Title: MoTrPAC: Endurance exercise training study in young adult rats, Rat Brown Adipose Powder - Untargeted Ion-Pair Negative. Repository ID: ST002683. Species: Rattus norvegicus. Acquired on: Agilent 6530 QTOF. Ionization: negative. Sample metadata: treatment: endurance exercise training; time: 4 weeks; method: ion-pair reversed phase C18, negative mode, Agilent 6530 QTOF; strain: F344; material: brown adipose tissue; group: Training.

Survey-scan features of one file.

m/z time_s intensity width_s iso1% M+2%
638.973 155 5.5e3 13 - -
516.955 155 4.4e3 13 40 -
434.950 155 3.8e3 15 - -
416.979 155 3.7e3 14 - -
580.985 155 3.1e3 13 - -
505.001 155 3.0e3 16 - -
394.962 155 2.9e3 16 - -
621.001 155 2.9e3 11 - -
510.936 155 2.7e3 15 - -
249.981 155 2.6e3 14 - -
410.938 155 2.5e3 16 - -
494.937 155 2.4e3 16 - -
658.944 155 2.4e3 13 - -
634.883 155 2.3e3 10 - -
640.968 155 2.2e3 16 - -
340.996 156 3.5e3 14 - -
545.015 156 3.4e3 10 - -
482.983 156 3.2e3 15 - -
576.940 156 3.1e3 17 - -
592.938 156 2.7e3 14 - -
616.923 156 2.5e3 13 - -
650.924 156 2.3e3 8 - -
398.982 157 7.8e3 17 - -
480.985 157 7.6e3 16 - -
236.972 157 4.9e3 29 - -
498.983 157 4.0e3 15 - -
476.964 157 3.4e3 16 - -
492.948 157 2.8e3 15 - -
720.977 157 2.7e3 12 - -
614.925 157 2.4e3 11 - -
656.957 157 2.2e3 9 - -
538.997 158 5.3e3 12 - -
422.998 158 4.7e3 12 - -
232.869 158 3.3e3 17 - -
400.979 158 3.3e3 20 - -
598.957 158 3.2e3 14 36 -
305.023 158 2.7e3 17 - -
450.923 158 2.4e3 22 - -
554.875 158 2.3e3 12 - -
316.979 159 5.8e3 20 - -
378.904 159 2.8e3 13 - -
1035.936 160 9.3e3 3 - -
1079.944 160 8.2e3 3 - -
1155.978 160 7.9e3 3 - -
1062.019 160 7.7e3 3 - -
955.970 160 5.6e3 6 - -
119.037 160 3.6e3 3 - -
532.922 160 2.4e3 13 - -
318.976 161 2.8e3 18 - -
368.923 161 2.7e3 18 - -
435.962 161 2.2e3 13 - -
291.989 162 2.6e3 22 - -
305.023 180 3.2e3 18 - -
129.061 181 5.5e3 11 - -
387.118 186 6.0e3 9 19 -
276.941 187 2.6e3 22 - -
216.854 189 1.0e4 66 - -
574.942 189 2.3e3 10 - -
352.947 191 2.4e3 19 - -
492.942 192 2.6e3 34 - -
516.955 194 4.4e3 31 31 42
232.869 194 3.9e3 30 - -
368.924 194 2.6e3 41 - -
574.950 194 2.4e3 34 - -
576.938 195 2.6e3 30 - -
534.921 195 2.5e3 15 - -
498.982 197 4.0e3 34 - -
529.924 197 3.0e3 33 - -
394.962 197 2.7e3 9 - -
434.951 198 3.6e3 34 - -
429.950 198 2.9e3 13 - -
440.968 198 2.4e3 25 - -
410.938 198 2.4e3 30 - -
422.997 199 4.5e3 32 - -
334.978 199 2.3e3 26 - -
580.985 199 2.3e3 17 - -
158.939 200 5.9e3 35 - -
340.995 200 3.4e3 28 - -
505.001 200 2.4e3 30 - -
598.956 201 2.3e3 20 42 -
435.965 207 2.3e3 26 - -
416.979 210 2.9e3 34 - -
476.963 211 2.6e3 20 - -
447.922 211 2.3e3 31 - -
598.958 213 2.3e3 11 - -
349.077 216 6.8e3 7 21 -
443.036 216 6.1e3 7 24 42
507.066 216 3.4e3 7 - -
482.979 216 2.4e3 16 - -
440.028 216 2.3e3 7 - -
535.155 217 8.9e3 6 31 -
425.063 217 5.2e3 8 28 -
249.978 217 3.6e3 26 - -
557.136 217 3.1e3 6 - -
365.919 217 2.9e3 32 - -
406.992 217 2.5e3 7 - -
431.080 217 2.4e3 7 - -
267.935 217 2.2e3 27 - -
383.014 218 3.3e3 7 - -
436.109 219 6.3e3 5 15 -
